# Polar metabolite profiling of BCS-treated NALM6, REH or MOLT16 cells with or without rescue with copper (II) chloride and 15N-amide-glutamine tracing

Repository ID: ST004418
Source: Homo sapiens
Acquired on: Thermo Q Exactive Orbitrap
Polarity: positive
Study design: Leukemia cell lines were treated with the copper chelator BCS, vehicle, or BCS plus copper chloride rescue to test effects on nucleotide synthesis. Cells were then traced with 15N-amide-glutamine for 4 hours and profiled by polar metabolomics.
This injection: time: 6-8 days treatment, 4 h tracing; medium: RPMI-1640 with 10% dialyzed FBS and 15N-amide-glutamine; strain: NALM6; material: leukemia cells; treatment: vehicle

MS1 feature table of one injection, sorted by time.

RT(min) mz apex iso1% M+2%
5.16 148.087 1.5e5 - -
5.16 170.093 1.4e5 - -
5.16 181.108 1.3e5 - -
5.16 111.092 1.3e5 - -
5.16 115.087 1.2e5 - -
5.16 139.098 1.2e5 - -
5.16 175.098 1.2e5 - -
5.16 138.066 1.2e5 - -
5.16 294.053 1.1e5 - -
5.16 117.066 1.1e5 - -
5.16 165.114 1.0e5 - -
5.16 164.082 1.0e5 - -
5.16 167.093 1.0e5 - -
5.16 103.955 9.4e4 - -
5.16 205.108 9.1e4 - -
5.16 168.113 8.1e4 - -
5.16 169.108 8.0e4 - -
5.16 267.042 6.9e4 - -
5.16 103.087 6.7e4 - -
5.19 184.061 1.0e5 - -
5.19 394.015 8.1e4 - -
5.19 297.133 6.6e4 - -
5.21 214.032 8.8e4 - -
5.21 354.009 6.3e4 - -
5.24 232.081 3.3e5 - -
5.24 214.071 2.1e5 - -
5.26 414.050 1.6e5 - -
5.26 174.089 6.1e4 - -
5.28 157.134 9.7e4 - -
5.28 413.918 7.2e4 - -
5.28 560.044 6.9e4 - -
5.28 413.935 6.8e4 - -
5.31 129.066 6.3e5 - -
5.31 200.176 3.2e5 - -
5.31 417.996 2.2e5 - -
5.31 869.938 1.1e5 - -
5.31 415.971 1.0e5 - -
5.31 415.978 6.9e4 - -
5.31 315.173 6.7e4 - -
5.33 528.075 3.6e5 - -
